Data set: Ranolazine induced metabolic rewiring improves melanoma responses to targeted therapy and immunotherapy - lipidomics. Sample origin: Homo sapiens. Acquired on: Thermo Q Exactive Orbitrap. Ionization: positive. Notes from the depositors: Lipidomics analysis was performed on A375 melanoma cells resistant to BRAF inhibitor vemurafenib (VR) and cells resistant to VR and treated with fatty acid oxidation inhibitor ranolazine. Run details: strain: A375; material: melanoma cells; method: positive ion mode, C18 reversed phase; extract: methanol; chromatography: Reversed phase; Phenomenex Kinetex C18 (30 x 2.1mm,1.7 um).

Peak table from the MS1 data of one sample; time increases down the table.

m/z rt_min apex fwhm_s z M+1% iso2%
804.553 2.62 2.3e6 8 1 53 -
764.543 2.62 1.0e6 5 1 41 -
780.553 2.64 9.5e6 11 1 52 -
718.538 2.64 6.6e6 6 1 45 -
854.569 2.64 6.7e5 11 1 56 -
664.528 2.64 5.5e5 5 1 41 -
447.347 2.64 5.2e5 11 1 33 -
703.575 2.67 4.8e7 5 1 44 11
756.553 2.67 1.4e7 8 1 48 -
790.559 2.67 1.0e7 5 1 47 14
814.606 2.67 2.2e6 8 1 47 -
605.550 2.67 1.8e6 6 1 42 8
862.625 2.67 1.8e6 5 1 55 -
830.568 2.67 1.7e6 11 1 57 -
840.574 2.67 1.5e6 6 1 51 -
838.606 2.67 1.5e6 8 1 47 -
788.591 2.67 1.2e6 11 1 50 -
776.590 2.67 7.0e5 6 1 47 -
761.628 2.67 5.4e5 4 - - -
725.556 2.67 4.2e5 5 1 46 -
706.538 2.69 3.5e7 5 1 43 10
744.553 2.69 8.2e6 6 1 43 -
764.591 2.69 4.7e6 5 - - -
802.606 2.69 1.3e6 6 1 49 -
818.569 2.69 6.1e5 6 1 44 -
738.506 2.69 5.9e5 6 1 40 -
816.573 2.69 4.6e5 4 - - -
794.568 2.71 3.9e6 6 1 49 -
729.590 2.71 2.8e6 5 1 42 -
856.584 2.71 1.1e6 9 1 60 -
1438.083 2.71 9.0e5 4 1 86 37
852.621 2.71 6.7e5 6 1 54 -
732.553 2.73 1.2e8 5 1 45 -
806.569 2.73 2.1e7 6 1 49 -
790.606 2.73 1.8e7 5 1 46 13
770.569 2.73 5.7e6 5 1 49 -
1490.115 2.73 3.9e6 4 1 78 -
1464.099 2.73 3.8e6 5 1 81 42
864.622 2.73 3.1e6 6 1 55 -
735.563 2.73 2.6e6 5 1 14 -
849.669 2.73 2.2e6 5 1 51 -
820.584 2.73 1.9e6 8 1 54 -
863.683 2.73 1.2e6 8 1 47 -
764.557 2.73 1.1e6 4 1 48 -
828.622 2.73 8.9e5 5 1 48 -
882.602 2.73 7.7e5 11 1 63 -
1488.098 2.73 7.2e5 5 1 91 -
706.589 2.73 6.7e5 8 1 25 -
1263.830 2.73 6.5e5 5 1 73 -
1462.078 2.73 4.7e5 8 1 88 -
1452.097 2.73 4.3e5 6 1 83 -
758.569 2.75 1.2e8 6 1 47 -
782.569 2.75 3.9e7 5 1 51 -
816.622 2.75 1.4e7 5 1 51 -
720.553 2.75 1.2e7 6 1 46 10
832.584 2.75 9.1e6 6 1 55 -
840.621 2.75 5.4e6 5 1 50 -
717.590 2.75 2.0e6 5 - - -
778.606 2.75 1.4e6 5 1 41 -
875.684 2.75 1.3e6 6 1 51 -
890.637 2.75 1.2e6 5 1 54 -
700.572 2.75 1.1e6 5 - - -
889.700 2.75 7.7e5 8 - - -
1478.113 2.75 7.5e5 8 1 91 -
899.684 2.75 4.8e5 6 1 47 -
752.522 2.75 4.2e5 6 1 55 -
808.584 2.77 5.1e7 5 1 52 -
866.637 2.77 6.4e6 5 1 52 -
764.522 2.77 2.6e6 6 1 50 -
858.599 2.77 1.3e6 5 1 60 -
692.558 2.77 1.3e6 5 1 41 -
690.507 2.77 1.1e6 5 1 38 -
690.543 2.77 9.5e5 6 - - -
925.700 2.77 6.5e5 6 1 51 -
784.584 2.79 4.6e7 5 1 48 -
746.569 2.79 3.0e7 5 1 46 -
834.599 2.79 1.1e7 10 1 51 -
842.636 2.79 5.4e6 6 1 53 -
716.522 2.79 3.6e6 6 1 42 -
790.538 2.79 3.5e6 4 1 45 -
804.622 2.79 3.1e6 5 1 47 -
740.522 2.79 2.8e6 5 1 50 -
716.558 2.79 2.1e6 6 1 42 -
892.652 2.79 1.5e6 5 1 50 -
722.512 2.79 9.7e5 6 1 47 -
884.615 2.79 6.5e5 6 1 71 -
901.699 2.79 5.9e5 5 - - -
772.584 2.81 2.0e7 6 1 48 -
766.537 2.81 1.0e7 6 1 51 -
766.574 2.81 7.7e6 6 1 48 -
731.606 2.81 7.7e6 10 1 49 11
792.622 2.81 6.7e6 5 1 47 -
742.537 2.81 4.3e6 8 1 45 -
830.637 2.81 1.9e6 5 1 49 -
1468.129 2.81 1.6e6 4 1 77 -
851.683 2.81 8.8e5 5 1 42 -
1467.117 2.81 8.3e5 6 - - -
1265.844 2.81 8.0e5 6 1 60 28
816.588 2.81 6.7e5 5 1 51 -
865.696 2.81 4.9e5 6 - - -
734.569 2.83 8.7e7 5 1 44 11
748.529 2.83 7.4e6 10 1 52 -
792.589 2.83 5.6e6 10 1 51 -
768.588 2.83 4.5e6 10 1 47 -
1494.145 2.83 3.5e6 5 1 82 41
822.599 2.83 2.0e6 10 1 55 -
1492.130 2.83 1.8e6 5 1 90 -
742.574 2.83 1.1e6 10 1 39 -
674.512 2.83 4.4e5 9 1 42 -
760.584 2.85 2.1e8 9 1 47 -
724.527 2.85 1.5e7 6 1 49 11
818.638 2.85 1.1e7 11 1 51 -
774.543 2.85 3.1e6 6 1 53 -
798.599 2.85 2.4e6 13 1 50 -
877.700 2.85 1.2e6 11 1 59 -
1484.102 2.85 1.0e6 5 1 85 42
860.615 2.85 9.0e5 13 1 49 -
891.715 2.85 7.1e5 10 1 59 -
692.522 2.85 6.5e5 9 - - -
706.573 2.85 6.3e5 9 - - -
786.600 2.87 1.2e8 6 1 49 -
810.599 2.87 3.5e7 11 1 48 28
750.543 2.87 1.8e7 6 1 51 -
748.584 2.87 1.4e7 6 1 43 10
718.538 2.87 1.4e7 6 1 43 -
836.615 2.87 1.3e7 10 1 53 -
844.653 2.87 7.1e6 10 1 54 -
184.073 2.87 1.7e6 28 - - -
728.604 2.87 9.6e5 5 - - -
903.716 2.87 9.1e5 6 1 56 -
700.528 2.87 9.0e5 5 1 38 -
577.518 2.87 8.3e5 6 1 36 -
886.629 2.87 7.8e5 6 1 61 -
536.165 2.87 4.5e5 5 - - -
917.732 2.87 4.5e5 9 1 47 -
718.574 2.90 8.5e6 6 1 43 -
792.553 2.90 7.5e6 6 1 53 -
862.631 2.90 2.5e6 6 1 53 -
868.652 2.90 2.1e6 13 1 53 -
824.615 2.90 1.4e6 7 1 51 -
762.543 2.90 9.7e5 7 1 55 -
809.647 2.90 9.5e5 5 - - -
894.668 2.90 7.6e5 11 1 60 -
806.636 2.90 5.9e5 13 1 80 -
782.603 2.90 4.7e5 7 - - -
768.553 2.92 3.6e7 5 1 50 15
744.554 2.92 2.3e7 10 1 45 -
774.600 2.92 2.2e7 10 1 49 -
794.568 2.92 9.3e6 6 1 50 -
720.590 2.92 7.5e6 5 1 47 12
744.590 2.92 5.5e6 9 1 49 -
738.543 2.92 2.9e6 6 1 48 13
764.558 2.92 1.9e6 6 1 45 -
832.653 2.92 1.4e6 9 1 58 -
818.604 2.92 1.2e6 11 1 52 -
627.534 2.92 1.0e6 5 1 37 -
520.509 2.92 9.6e5 6 - - -
538.519 2.92 9.1e5 5 - - -
603.534 2.92 8.6e5 11 - - -
797.653 2.92 5.6e5 4 - - -
850.632 2.92 5.4e5 7 1 55 -
746.605 2.94 1.2e7 9 1 51 -
794.605 2.94 6.5e6 13 1 47 -
800.616 2.94 5.7e6 9 1 55 -
759.636 2.94 1.9e6 6 1 62 -
676.528 2.94 1.7e6 5 1 47 15
770.604 2.94 1.3e6 10 1 51 -
1497.168 2.94 5.2e5 6 - - -
879.712 2.94 4.8e5 9 - - -
944.703 2.94 4.8e5 7 1 53 -
762.598 2.96 7.6e7 7 1 42 11
776.558 2.96 7.7e6 6 1 51 -
702.543 2.96 6.3e6 7 1 41 -
838.630 2.96 5.6e6 9 1 57 -
785.652 2.96 4.5e6 7 1 49 -
820.652 2.96 3.9e6 10 1 49 -
796.619 2.96 2.7e6 7 1 48 -
820.620 2.96 1.7e6 7 1 50 -
732.587 2.96 9.5e5 14 1 45 -
970.719 2.96 8.4e5 7 1 56 -
773.624 2.96 8.0e5 10 - - -
896.681 2.96 4.6e5 9 1 50 -
888.647 2.96 4.4e5 9 1 32 -
788.615 2.98 6.4e7 6 1 45 12
752.559 2.98 1.6e7 7 1 49 12
811.668 2.98 8.9e6 6 1 53 -
778.574 2.98 8.3e6 9 1 52 -
814.631 2.98 7.2e6 5 1 55 -
846.668 2.98 3.9e6 6 1 45 -
537.536 2.98 3.5e6 6 1 37 6
864.648 2.98 3.2e6 6 1 49 -
595.589 2.98 1.8e6 5 1 36 -
728.559 2.98 1.8e6 7 1 44 -
1108.773 2.98 7.3e5 5 1 60 -
826.631 2.98 6.2e5 7 1 60 -
958.719 2.98 5.7e5 9 - - -
872.685 2.98 5.7e5 5 1 49 -
905.731 2.98 4.7e5 6 1 47 -
852.655 2.98 4.7e5 10 1 50 -
746.569 3.00 2.5e7 6 1 46 -
796.584 3.00 5.0e6 9 1 46 -
799.669 3.00 4.7e6 6 1 56 -
776.613 3.00 4.3e6 7 1 41 6
1134.788 3.00 1.5e6 6 1 73 -
605.550 3.00 1.0e6 6 - - -
822.636 3.00 1.0e6 10 1 59 -
773.654 3.00 9.5e5 4 - - -
802.631 3.02 2.1e6 6 1 46 -
840.645 3.02 1.5e6 9 1 53 -
808.665 3.02 5.9e5 8 - - -
660.579 3.02 5.8e5 5 1 51 -
566.551 3.02 5.6e5 5 - - -
548.541 3.02 5.2e5 5 - - -
972.735 3.04 5.8e6 6 1 61 -
748.620 3.04 3.5e6 6 1 48 12
946.719 3.04 3.4e6 6 1 61 -
704.558 3.04 2.0e6 6 1 41 -
866.664 3.04 1.6e6 5 1 60 -
772.621 3.04 1.4e6 11 - - -
774.636 3.04 8.4e5 9 1 63 -
584.525 3.04 6.4e5 5 1 39 -
954.723 3.04 4.7e5 8 - - -
813.684 3.06 2.8e7 6 1 52 -
721.507 3.06 1.4e7 5 1 50 14
663.454 3.06 1.2e7 8 1 45 11
787.668 3.06 1.2e7 5 1 49 12
680.481 3.06 2.9e6 6 1 44 9
780.590 3.06 2.6e6 8 1 56 -
816.646 3.06 2.3e6 5 1 48 -
730.574 3.06 2.1e6 6 1 46 -
791.630 3.06 1.9e6 10 - - -
660.555 3.06 1.1e6 5 1 43 -
610.541 3.06 9.9e5 6 1 57 -
824.652 3.06 8.1e5 9 1 44 -
804.589 3.06 5.3e5 9 1 43 -
892.680 3.06 5.2e5 8 1 70 -
634.541 3.06 4.4e5 6 1 50 -
835.667 3.06 4.1e5 9 - - -
565.567 3.08 3.4e6 5 1 40 -
623.620 3.08 2.0e6 4 1 39 -
1136.802 3.08 1.5e6 6 1 64 25
960.734 3.08 1.0e6 6 1 62 18
842.664 3.08 9.5e5 5 1 55 -
636.557 3.08 7.2e5 6 1 48 -
806.605 3.08 7.0e5 8 1 56 -
850.669 3.08 4.0e5 9 - - -
810.682 3.10 5.6e6 6 - - -
801.684 3.10 3.5e6 6 1 53 12
784.666 3.10 3.4e6 5 - - -
827.700 3.10 1.2e6 6 1 54 -
792.671 3.10 1.2e6 5 1 48 -
688.609 3.10 1.1e6 5 1 41 -
653.571 3.10 6.5e5 5 1 39 -
868.680 3.10 5.5e5 6 1 60 -
652.672 3.10 4.2e5 6 - - -
264.268 3.10 4.1e5 15 - - -
974.750 3.12 6.0e6 6 1 58 21
551.504 3.12 4.2e6 5 1 40 -
612.557 3.12 3.2e6 5 1 41 -
586.541 3.12 3.1e6 5 1 41 -
956.739 3.12 4.4e5 9 1 52 -
815.699 3.15 1.4e7 6 1 50 14
662.572 3.15 4.8e6 6 1 44 10
638.572 3.15 2.4e6 5 1 43 -
798.682 3.15 1.2e6 5 - - -
776.653 3.15 9.7e5 6 - - -
339.290 3.15 7.8e5 10 1 24 -
688.587 3.15 6.3e5 5 1 35 -
645.545 3.15 4.6e5 8 - - -
808.621 3.15 4.3e5 10 1 45 -
620.598 3.15 4.2e5 6 1 46 -
646.614 3.17 1.3e6 5 1 39 -
844.681 3.17 6.9e5 5 1 52 -
628.604 3.17 6.4e5 5 - - -
841.716 3.17 6.2e5 6 - - -
852.684 3.17 5.0e5 6 1 53 -
626.572 3.17 4.4e5 5 1 38 -
812.698 3.19 7.0e6 5 - - -
1443.007 3.19 7.9e5 6 1 90 -
573.489 3.19 7.2e5 9 1 41 -
828.649 3.19 5.4e5 6 1 55 -
634.614 3.19 5.1e5 6 1 56 -
829.717 3.19 5.0e5 6 - - -
870.695 3.19 5.0e5 6 - - -
593.599 3.19 4.6e5 4 - - -
716.642 3.19 4.5e5 5 - - -
579.535 3.21 1.8e7 6 1 40 8
614.572 3.21 1.5e7 5 1 43 9
313.274 3.21 3.2e6 11 1 20 -
619.528 3.21 9.4e5 4 1 39 -
597.546 3.21 7.8e5 4 - - -
599.504 3.21 7.5e5 8 1 39 -
1469.022 3.21 6.8e5 6 1 90 -
655.599 3.21 4.9e5 4 - - -
1419.006 3.21 4.0e5 8 - - -
648.629 3.23 4.7e6 5 1 47 -
630.619 3.23 2.6e6 5 1 45 -
601.520 3.23 2.6e6 8 1 43 -
640.588 3.23 1.5e6 5 1 44 -
622.614 3.23 1.5e6 5 - - -
1471.037 3.23 1.1e6 6 1 85 60
1445.021 3.23 1.0e6 5 1 82 84
604.603 3.23 9.6e5 5 - - -
804.684 3.23 7.4e5 5 1 55 -
1427.993 3.23 4.4e5 9 1 82 82
1454.009 3.23 4.3e5 9 1 87 57
575.504 3.25 1.5e6 8 1 40 -
549.489 3.25 1.0e6 6 1 38 -
1395.008 3.25 6.4e5 6 1 86 53
636.630 3.25 6.2e5 8 1 47 -
1421.023 3.27 8.6e5 6 1 86 -
830.663 3.27 5.1e5 8 - - -
563.504 3.27 5.0e5 8 - - -
607.566 3.30 1.3e7 6 1 42 9
642.604 3.30 1.2e7 5 1 44 -
650.645 3.30 4.8e6 6 1 49 11
341.305 3.30 4.3e6 10 1 24 3
1423.038 3.30 3.9e6 5 1 86 43
632.635 3.30 2.9e6 6 1 47 23
1406.012 3.30 1.7e6 5 1 86 43
708.698 3.30 7.0e5 5 1 46 -
683.630 3.30 5.0e5 4 - - -
625.577 3.30 4.3e5 4 - - -
577.520 3.32 9.7e6 8 1 43 -
603.535 3.32 3.7e6 8 1 45 -
1449.054 3.32 2.7e6 5 1 84 59
1432.027 3.32 1.1e6 5 1 86 60
1437.052 3.32 4.9e5 6 1 76 -
591.536 3.32 4.5e5 8 1 46 -
647.459 3.34 4.3e5 4 1 50 -
605.551 3.36 1.6e6 6 1 43 -
670.635 3.36 4.3e5 4 1 47 -
383.331 3.38 4.4e5 19 1 26 -
367.336 3.40 1.8e6 16 1 28 -
882.734 3.40 8.5e5 5 1 61 20
866.724 3.47 5.0e5 6 1 63 -
916.739 3.47 4.4e5 8 1 68 -
992.771 3.47 4.2e5 6 1 75 -
918.754 3.49 2.5e6 6 1 64 -
968.770 3.49 2.1e6 6 1 68 -
880.715 3.49 1.8e6 5 1 65 -
942.755 3.49 1.2e6 6 1 66 -
892.739 3.49 1.1e6 6 1 67 -
842.723 3.49 8.6e5 6 1 60 -
792.708 3.49 4.4e5 5 1 58 -
863.691 3.49 4.1e5 6 1 61 -
894.754 3.51 7.5e6 6 1 62 -
970.785 3.51 6.8e6 6 1 70 -
944.769 3.51 5.5e6 6 1 65 -
868.739 3.51 3.0e6 5 1 60 -
994.785 3.51 1.6e6 5 1 77 -
818.723 3.51 9.1e5 6 1 60 -
932.769 3.51 8.0e5 5 1 73 -
1020.800 3.51 6.8e5 6 1 74 -
856.739 3.51 6.1e5 5 - - -
906.754 3.51 5.4e5 6 1 69 -
1046.815 3.51 4.6e5 6 - - -
806.723 3.51 4.2e5 5 - - -
946.784 3.53 1.2e7 5 1 64 -
920.769 3.53 9.4e6 5 1 63 -
870.753 3.53 8.5e6 5 1 60 -
820.738 3.53 4.9e6 5 1 54 -
996.800 3.53 3.5e6 5 1 69 -
844.738 3.53 2.6e6 6 1 55 -
908.769 3.53 2.5e6 6 1 69 -
794.723 3.53 1.5e6 5 1 57 -
858.754 3.53 1.3e6 6 1 58 -
1022.815 3.53 1.1e6 5 1 67 -
883.759 3.53 8.3e5 5 - - -
958.784 3.53 7.1e5 5 1 79 -
984.800 3.53 6.6e5 5 1 85 -
832.739 3.53 6.4e5 5 1 62 -
338.342 3.53 4.9e5 103 - - -
1048.831 3.53 4.7e5 5 1 82 -
922.784 3.55 2.4e7 6 1 64 -
896.769 3.55 1.7e7 5 1 63 -
872.769 3.55 1.0e7 6 1 66 -
688.602 3.55 9.5e6 5 1 50 -
972.799 3.55 8.9e6 5 1 65 -
846.754 3.55 7.1e6 5 1 61 -
998.815 3.55 5.4e6 5 1 68 -
910.784 3.55 4.9e6 6 1 60 -
834.754 3.55 3.0e6 6 1 52 -
884.769 3.55 3.0e6 4 1 63 -
934.785 3.55 2.2e6 5 1 67 -
960.800 3.55 1.3e6 5 1 71 -
1024.830 3.55 1.2e6 6 1 66 -
808.738 3.55 1.0e6 5 1 57 -
987.816 3.55 7.5e5 6 - - -
664.602 3.55 7.2e5 5 - - -
1013.828 3.55 4.7e5 5 - - -
1050.845 3.55 4.5e5 5 1 68 -
924.799 3.57 2.9e7 6 1 61 -
898.784 3.57 2.3e7 6 1 63 -
714.618 3.57 2.1e7 5 1 54 -
848.769 3.57 1.6e7 5 1 59 -
948.800 3.57 1.5e7 6 1 67 -
974.815 3.57 8.2e6 6 1 66 -
822.753 3.57 6.2e6 6 1 53 21
1000.830 3.57 5.0e6 6 1 70 -
